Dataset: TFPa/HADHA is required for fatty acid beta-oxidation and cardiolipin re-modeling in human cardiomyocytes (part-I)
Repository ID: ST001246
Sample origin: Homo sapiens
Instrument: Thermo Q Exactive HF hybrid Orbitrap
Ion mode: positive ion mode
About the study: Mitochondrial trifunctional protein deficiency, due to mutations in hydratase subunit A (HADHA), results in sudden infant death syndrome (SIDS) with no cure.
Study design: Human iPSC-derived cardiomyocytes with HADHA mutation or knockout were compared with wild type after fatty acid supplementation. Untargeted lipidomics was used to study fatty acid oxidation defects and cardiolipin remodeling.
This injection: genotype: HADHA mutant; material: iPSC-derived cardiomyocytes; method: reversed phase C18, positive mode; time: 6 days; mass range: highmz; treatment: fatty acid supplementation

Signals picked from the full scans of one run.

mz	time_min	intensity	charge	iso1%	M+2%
1341.6404	3.76	4.6e4	1	93	48
1846.7486	3.76	3.4e4	1	112	81
1431.8323	3.76	3.3e4	1	98	83
1419.8318	3.76	3.3e4	-	-	-
1213.6845	3.94	6.8e4	1	66	26
1255.6492	4.05	1.2e5	1	66	53
1313.6078	4.05	4.8e4	1	81	99
1216.9028	4.11	3.7e4	2	138	-
1609.9915	4.15	3.9e4	1	88	64
1660.0090	4.16	4.4e4	1	97	69
1520.0767	4.16	5.4e4	1	99	73
1638.0239	4.16	4.6e4	1	101	55
1588.0093	4.16	4.3e4	1	91	66
1542.0524	4.16	4.1e4	1	79	70
1281.6304	4.17	2.7e5	1	78	38
1616.0419	4.17	5.1e4	1	87	-
1353.7257	4.17	4.5e4	1	100	-
1337.6935	4.17	4.3e4	1	56	-
1297.9539	4.17	4.0e4	-	-	-
1567.0322	4.17	3.5e4	-	-	-
1687.8771	4.17	2.8e5	1	99	56
1709.8502	4.17	1.1e5	1	114	-
1637.8617	4.17	9.9e4	1	99	-
1615.8781	4.17	9.5e4	1	120	49
1660.8479	4.17	4.8e4	-	-	-
1591.9036	4.17	4.4e4	1	78	-
1876.6314	4.17	4.2e4	-	-	-
1818.6795	4.18	4.0e5	1	70	57
1666.8986	4.18	3.4e5	1	67	27
1842.8699	4.18	2.8e5	1	24	-
1778.6983	4.18	1.7e5	1	56	-
1768.7857	4.18	1.3e5	1	116	45
1246.4187	4.18	1.2e5	2	78	-
1829.7050	4.18	9.4e4	1	61	-
1389.8084	4.18	8.4e4	1	60	-
1405.6938	4.18	8.1e4	-	-	-
1796.0970	4.18	8.1e4	-	-	-
1541.5205	4.18	7.8e4	-	-	-
1547.8703	4.18	6.5e4	-	-	-
1823.6978	4.18	5.8e4	-	-	-
1752.9119	4.18	4.3e4	-	-	-
1890.6742	4.18	4.1e4	-	-	-
1347.3278	4.19	7.9e4	-	-	-
1737.4580	4.19	1.4e5	-	-	-
1739.4663	4.19	1.0e5	-	-	-
1551.2142	4.19	9.4e4	-	-	-
1708.9381	4.19	7.7e4	-	-	-
1323.0315	4.19	7.1e4	2	131	-
1844.6899	4.19	6.7e4	1	79	-
1758.2169	4.19	6.1e4	-	-	-
1775.6912	4.19	4.1e5	1	122	83
1817.6772	4.19	3.1e5	-	-	-
1713.8933	4.19	2.9e5	1	95	56
1754.4795	4.19	2.3e5	-	-	-
1760.4357	4.19	1.6e5	-	-	-
1821.6857	4.19	1.5e5	1	86	-
1827.7156	4.19	1.2e5	1	122	-
1538.8015	4.19	9.3e4	-	-	-
1796.2694	4.19	8.8e4	-	-	-
1415.8813	4.19	7.9e4	-	-	-
1344.0270	4.19	6.4e4	-	-	-
1662.8591	4.19	6.1e4	-	-	-
1786.6828	4.19	4.7e4	2	125	-
1881.6709	4.19	4.6e4	-	-	-
1691.9128	4.20	3.9e5	1	100	49
1539.8026	4.20	1.8e5	-	-	-
1539.2316	4.20	1.8e5	-	-	-
1346.9526	4.20	1.3e5	-	-	-
1735.8784	4.20	1.0e5	1	99	-
1245.9186	4.20	8.6e4	-	-	-
1409.7080	4.20	8.6e4	-	-	-
1348.4887	4.20	6.4e4	-	-	-
1796.7986	4.21	4.3e5	1	109	72
1347.2035	4.21	1.6e5	-	-	-
1347.0792	4.21	1.4e5	-	-	-
1427.8830	4.21	3.8e5	1	102	61
1685.8617	4.21	2.9e5	1	76	-
1539.6571	4.21	2.2e5	-	-	-
1539.5168	4.21	1.9e5	-	-	-
1539.3755	4.21	1.9e5	-	-	-
1474.3556	4.21	1.8e5	2	226	-
1658.9227	4.21	1.6e5	1	96	58
1539.0861	4.21	1.4e5	1	42	-
1795.2676	4.21	1.0e5	2	133	-
1597.0731	4.21	9.0e4	-	-	-
1413.8718	4.21	8.2e4	1	118	-
1795.9343	4.21	8.2e4	-	-	-
1416.8856	4.21	5.2e4	-	-	-
1315.7486	4.22	2.2e5	1	88	-
1546.0571	4.22	2.2e5	-	-	-
1538.9446	4.22	1.6e5	1	74	-
1795.6028	4.22	1.1e5	-	-	-
1618.0537	4.22	1.1e5	1	78	39
1297.7380	4.22	1.0e5	-	-	-
1548.0640	4.22	9.2e4	1	56	31
1273.8776	4.22	8.6e4	-	-	-
1275.4419	4.22	8.2e4	1	86	-
1640.0368	4.22	7.9e4	1	77	-
1744.8276	4.22	7.7e4	-	-	-
1795.4398	4.22	4.3e4	3	320	-
1497.0705	4.22	3.8e4	-	-	-
1568.0407	4.22	3.1e5	1	104	61
1346.8264	4.22	8.5e4	-	-	-
1605.9931	4.22	4.3e4	-	-	-
1528.0552	4.22	4.2e4	-	-	-
1299.7448	4.22	4.0e4	-	-	-
1326.9797	4.22	3.7e4	-	-	-
1572.0589	4.22	3.4e4	1	52	-
1590.0226	4.23	2.7e5	1	94	77
1612.0043	4.23	1.8e5	1	105	98
1670.9646	4.23	6.2e4	1	79	-
1275.9451	4.23	6.0e4	-	-	-
1499.0282	4.23	3.7e4	-	-	-
1636.0078	4.24	6.5e4	1	115	91
1346.7023	4.24	4.4e4	-	-	-
1693.9681	4.24	3.3e4	1	95	87
1698.0081	4.26	1.1e5	1	87	94
1243.7544	4.26	1.6e5	1	67	30
1654.0435	4.26	1.6e5	1	85	-
1676.0245	4.26	1.2e5	1	97	106
1722.0122	4.27	4.6e4	1	97	-
1300.7558	4.27	3.6e4	2	125	-
1816.9393	4.27	3.3e4	-	-	-
1656.0527	4.27	8.8e4	-	-	-
1585.0294	4.27	6.3e4	1	90	64
1733.9959	4.27	4.0e4	-	-	-
1731.5210	4.27	3.9e4	-	-	-
1538.8056	4.27	3.8e4	-	-	-
1741.5053	4.27	3.5e4	1	84	67
1784.0066	4.27	3.5e5	1	107	55
1719.0678	4.27	3.0e5	1	55	22
1415.8868	4.27	1.2e5	1	90	47
1343.7546	4.27	1.0e5	2	145	-
1842.9709	4.27	8.0e4	-	-	-
1345.2620	4.27	6.6e4	-	-	-
1757.0007	4.27	6.5e4	-	-	-
1341.2456	4.27	6.1e4	1	52	-
1372.7317	4.27	5.7e4	2	114	-
1799.9689	4.27	5.1e4	-	-	-
1632.0619	4.27	5.0e4	1	87	-
1403.2152	4.27	4.7e4	2	85	-
1837.9364	4.27	4.6e4	-	-	-
1401.7129	4.27	4.5e4	2	115	-
1607.0099	4.27	4.4e4	1	88	-
1370.7240	4.27	4.4e4	-	-	-
1771.5015	4.27	4.0e4	-	-	-
1818.9634	4.27	3.9e4	-	-	-
1301.7598	4.27	3.8e4	-	-	-
1374.7409	4.27	3.8e4	-	-	-
1807.9558	4.27	3.8e4	-	-	-
1812.9704	4.27	3.7e4	1	131	-
1796.9663	4.27	3.6e4	1	98	-
1876.9299	4.27	3.3e4	-	-	-
1333.2649	4.28	6.6e4	2	84	-
1760.0112	4.28	7.9e4	-	-	-
1773.5185	4.28	7.0e4	2	111	-
1690.0275	4.28	4.8e4	1	104	-
1899.9237	4.28	4.2e4	1	108	106
1751.5186	4.28	3.7e4	-	-	-
1769.9858	4.28	3.7e4	1	114	-
1329.7426	4.28	3.6e4	1	103	89
1718.0642	4.29	2.9e5	-	-	-
1635.0477	4.29	1.6e5	1	89	48
1657.0362	4.29	1.1e5	1	93	-
1841.9665	4.29	8.8e4	-	-	-
1777.9901	4.29	7.6e4	1	116	83
1614.0680	4.29	7.0e4	-	-	-
1402.7153	4.29	4.8e4	-	-	-
1757.9853	4.29	4.6e4	1	115	-
1817.9531	4.29	3.9e4	-	-	-
1800.9741	4.29	3.8e4	1	105	87
1903.9406	4.29	3.8e4	1	71	-
1720.5237	4.29	3.8e4	1	127	66
1838.9390	4.29	3.5e4	1	108	-
1762.5281	4.29	6.0e4	1	81	-
1311.7805	4.29	6.0e4	1	75	-
1280.2653	4.29	5.1e4	2	113	-
1815.9355	4.29	3.8e4	-	-	-
1787.0170	4.29	9.7e4	-	-	-
1843.9715	4.29	7.5e4	-	-	-
1716.0431	4.29	7.4e4	1	94	-
1304.4632	4.29	6.8e4	1	47	-
1784.5111	4.29	6.5e4	1	80	57
1341.7481	4.29	5.1e4	1	52	-
1782.9961	4.29	4.8e4	-	-	-
1749.0166	4.29	4.5e4	1	89	106
1330.2435	4.29	4.5e4	1	62	86
1715.0025	4.29	4.2e4	-	-	-
1828.9533	4.29	4.2e4	1	76	77
1752.0326	4.29	4.0e4	1	58	-
1309.2433	4.29	3.8e4	2	136	-
1814.4791	4.29	3.7e4	1	56	-
1819.9689	4.29	3.6e4	1	88	110
1726.0251	4.29	3.6e4	1	82	-
1695.0579	4.29	3.6e4	-	-	-
1730.5182	4.29	3.5e4	-	-	-
1738.5075	4.29	3.4e4	2	203	-
1609.0166	4.29	3.3e4	-	-	-
1613.0656	4.29	7.3e4	-	-	-
1738.0157	4.29	6.9e4	1	100	-
1304.9650	4.29	5.1e4	-	-	-
1793.9589	4.29	4.6e4	1	91	-
1771.9929	4.29	4.5e4	1	139	-
1750.5112	4.29	4.0e4	2	120	-
1345.7676	4.29	3.8e4	-	-	-
1736.0903	4.29	3.5e4	-	-	-
1798.9745	4.29	3.4e4	-	-	-
1303.9614	4.30	5.0e4	-	-	-
1356.7668	4.30	4.8e4	2	106	-
1810.0297	4.31	1.4e5	1	99	-
1868.9808	4.31	4.8e4	1	90	-
1788.0385	4.32	1.7e5	1	101	65
1799.0222	4.32	3.9e4	-	-	-
1719.0462	4.32	3.4e4	-	-	-
1766.0585	4.32	2.5e5	1	93	50
1745.0791	4.32	1.3e5	1	52	-
1812.0398	4.32	1.2e5	1	74	-
1370.2756	4.32	7.4e4	1	52	-
1661.0602	4.32	6.8e4	1	81	39
1611.0442	4.32	5.9e4	1	86	-
1370.7763	4.32	5.8e4	-	-	-
1702.0372	4.32	5.4e4	1	98	78
1683.0534	4.32	4.7e4	-	-	-
1867.9795	4.32	4.5e4	-	-	-
1725.0220	4.32	3.9e4	-	-	-
1799.5218	4.32	3.8e4	-	-	-
1634.0451	4.32	3.6e4	-	-	-
1953.9586	4.32	3.6e4	1	60	-
1880.9761	4.32	3.4e4	1	133	-
1805.0099	4.32	3.3e4	-	-	-
1359.2806	4.32	4.9e4	-	-	-
1878.9726	4.32	3.6e4	-	-	-
1829.0096	4.32	3.5e4	-	-	-
1802.0471	4.33	7.0e4	-	-	-
1809.5218	4.33	4.1e4	1	67	-
1888.9778	4.33	3.9e4	-	-	-
1802.5504	4.33	3.9e4	-	-	-
1824.5254	4.33	3.6e4	2	308	-
1890.9745	4.33	3.4e4	1	97	90
1411.7547	4.33	6.4e4	2	120	-
1442.2387	4.33	4.8e4	2	95	-
1409.2472	4.33	4.7e4	2	132	-
1806.0106	4.33	4.2e4	1	83	-
1724.0284	4.33	4.1e4	-	-	-
1440.7370	4.33	3.7e4	2	96	-
1780.0196	4.33	3.5e4	1	114	-
1281.7733	4.33	3.5e4	-	-	-
1836.5382	4.34	1.0e5	1	110	45
1371.7860	4.34	9.7e4	2	181	-
1680.0558	4.34	8.1e4	1	98	59
1893.9965	4.34	7.3e4	1	111	96
1811.5417	4.34	7.1e4	1	129	50
1846.9943	4.34	5.8e4	1	94	72
1822.5376	4.34	5.8e4	2	148	-
1589.0617	4.34	5.7e4	1	77	38
1830.5155	4.34	5.0e4	2	247	-
1897.0014	4.34	4.9e4	1	82	-
1347.2755	4.34	4.8e4	2	85	-
1775.5262	4.34	4.3e4	1	86	-
1805.5285	4.34	4.3e4	1	78	-
1787.5301	4.34	4.2e4	-	-	-
1828.0090	4.34	4.1e4	-	-	-
1851.0050	4.34	3.7e4	1	122	-
1753.5318	4.34	3.6e4	1	63	-
1735.0227	4.34	3.4e4	1	109	-
1742.0576	4.34	3.5e5	1	90	61
1720.0770	4.34	2.1e5	1	103	56
1814.5566	4.34	1.9e5	1	83	-
1382.7755	4.34	1.8e5	2	139	-
1765.0410	4.34	1.6e5	-	-	-
1830.0206	4.34	1.4e5	1	88	58
1803.5657	4.34	1.4e5	1	51	-
1808.0367	4.34	1.3e5	1	124	-
1730.0696	4.34	1.3e5	1	88	58
1804.0709	4.34	1.1e5	-	-	-
1789.5536	4.34	7.6e4	1	112	46
1379.7676	4.34	7.3e4	2	127	-
1357.7709	4.34	6.8e4	2	158	-
1800.0374	4.34	6.6e4	2	140	-
1596.0819	4.34	6.4e4	1	77	58
1368.7757	4.34	6.3e4	2	144	-
1669.0489	4.34	6.3e4	1	112	61
1841.0120	4.34	6.3e4	1	89	52
1332.9780	4.34	5.0e4	1	107	-
1805.0428	4.34	4.5e4	-	-	-
1434.0530	4.34	4.3e4	1	106	-
1346.5763	4.34	4.1e4	-	-	-
1783.0345	4.34	4.0e4	-	-	-
1769.5340	4.34	4.0e4	1	64	-
1839.5043	4.34	3.9e4	1	97	-
1819.5258	4.34	3.9e4	2	147	-
1808.5221	4.34	3.8e4	-	-	-
1855.9961	4.34	3.8e4	-	-	-
1764.5256	4.34	3.8e4	1	79	65
1658.0664	4.34	3.8e4	-	-	-
1377.7588	4.34	3.6e4	-	-	-
1221.7440	4.34	3.6e4	-	-	-
1887.9796	4.34	3.5e4	-	-	-
1736.5397	4.34	3.5e4	1	133	-
1334.4843	4.34	3.5e4	-	-	-
1862.4994	4.34	3.4e4	2	148	-
1793.5391	4.34	3.3e4	1	141	-
1787.1270	4.35	2.0e5	1	105	53
1640.0740	4.35	5.2e4	1	59	-
1777.0294	4.35	4.5e4	1	105	-
1889.9727	4.35	3.9e4	-	-	-
1534.0767	4.35	3.4e4	-	-	-
1615.0808	4.35	1.8e5	1	80	44
1706.0731	4.35	1.3e5	1	110	83
1666.1028	4.35	7.6e4	1	61	32
1752.0516	4.35	6.2e4	-	-	-
1748.0441	4.35	5.8e4	1	85	-
1684.0721	4.35	5.8e4	-	-	-
1484.0673	4.35	5.2e4	1	102	54
1754.0543	4.35	5.1e4	-	-	-
1323.7587	4.35	5.1e4	2	85	-
1377.2559	4.35	4.6e4	1	54	-
1579.0922	4.35	4.1e4	-	-	-
1294.2769	4.35	3.9e4	-	-	-
1691.0260	4.35	3.4e4	1	150	-
1355.2525	4.35	3.3e4	-	-	-
1510.0850	4.35	1.6e5	1	89	52
1553.0771	4.35	6.1e4	1	102	39
1529.0746	4.35	5.3e4	1	97	-
1441.7361	4.35	4.4e4	-	-	-
1821.0166	4.35	3.8e4	-	-	-
1295.7779	4.35	3.7e4	-	-	-
1733.0703	4.35	3.6e4	-	-	-
1686.0951	4.35	3.6e4	-	-	-
1816.5391	4.35	3.4e4	-	-	-
1460.0693	4.36	1.3e5	1	69	37
1687.0798	4.36	1.0e5	-	-	-
1665.0981	4.36	9.1e4	-	-	-
1560.0973	4.36	6.3e4	1	101	59
1295.2794	4.36	6.1e4	-	-	-
1820.0769	4.36	4.2e4	-	-	-
1747.5363	4.36	3.8e4	-	-	-
1745.5300	4.36	3.7e4	-	-	-
1783.0097	4.36	3.4e4	-	-	-
1714.0221	4.36	3.3e4	-	-	-
1399.2456	4.36	3.3e4	-	-	-
1827.0325	4.36	5.0e4	-	-	-
1777.5260	4.36	4.7e4	-	-	-
1319.7873	4.36	4.1e4	-	-	-
1696.0649	4.36	4.0e4	1	71	-
1747.0855	4.36	3.5e4	-	-	-
1762.5415	4.36	3.4e4	-	-	-
1209.7470	4.37	1.9e5	1	66	30
1637.0616	4.37	1.8e5	1	95	58
1265.7110	4.37	1.5e5	1	86	38
1333.4834	4.37	8.8e4	-	-	-
1294.7790	4.37	7.2e4	-	-	-
1753.0555	4.37	6.4e4	-	-	-
1748.5439	4.37	6.3e4	1	54	-
1551.0579	4.37	5.2e4	-	-	-
1272.8111	4.37	4.4e4	-	-	-
1244.7841	4.37	4.2e4	1	62	-
1752.5229	4.37	4.1e4	-	-	-
1776.0324	4.37	3.9e4	-	-	-
1782.5265	4.37	3.4e4	-	-	-
1688.0850	4.37	1.1e5	1	54	24
1659.0469	4.37	1.1e5	1	86	-
1728.0537	4.37	7.6e4	1	98	-
1710.0682	4.37	6.5e4	1	63	-
1250.5704	4.37	5.3e4	3	147	-
1841.0834	4.37	4.6e4	-	-	-
1572.3708	4.37	3.8e4	1	94	-
1750.0370	4.38	5.7e4	1	91	-
1833.0145	4.38	3.7e4	-	-	-
1307.6987	4.38	1.3e5	1	76	56
1271.7183	4.38	4.1e4	-	-	-
1774.0226	4.38	3.3e4	-	-	-
1769.0879	4.39	5.0e4	-	-	-
1613.0633	4.40	3.4e4	1	90	-
1664.0895	4.42	3.8e4	-	-	-
1275.7585	4.47	2.5e5	1	76	37
1510.0850	4.47	1.0e5	1	77	76
1532.0681	4.47	8.7e4	1	111	80
1254.7840	4.47	6.8e4	1	66	57
1499.1162	4.47	5.2e4	1	89	62
1682.0359	4.47	4.2e4	-	-	-
1684.0391	4.47	4.1e4	-	-	-
1253.2896	4.47	3.9e4	2	243	-
1658.0424	4.47	3.6e4	-	-	-
1740.0009	4.47	3.5e4	1	88	103
1612.0377	4.47	3.3e4	1	114	100
1698.0341	4.47	3.3e4	-	-	-
1234.2974	4.47	3.3e4	2	122	-
1586.1197	4.47	3.9e5	1	83	45
1536.1035	4.47	2.8e5	1	91	49
1608.1041	4.47	2.7e5	1	108	60
1558.0862	4.47	2.6e5	1	102	-
1687.0823	4.47	1.0e5	1	68	53
1521.1016	4.47	1.0e5	1	95	46
1685.0658	4.47	8.8e4	-	-	-
1663.0812	4.47	8.7e4	-	-	-
1640.0511	4.47	8.3e4	1	77	82
1709.0544	4.47	6.7e4	1	74	67
1611.0992	4.47	6.4e4	-	-	-
1665.0823	4.47	6.1e4	1	75	-
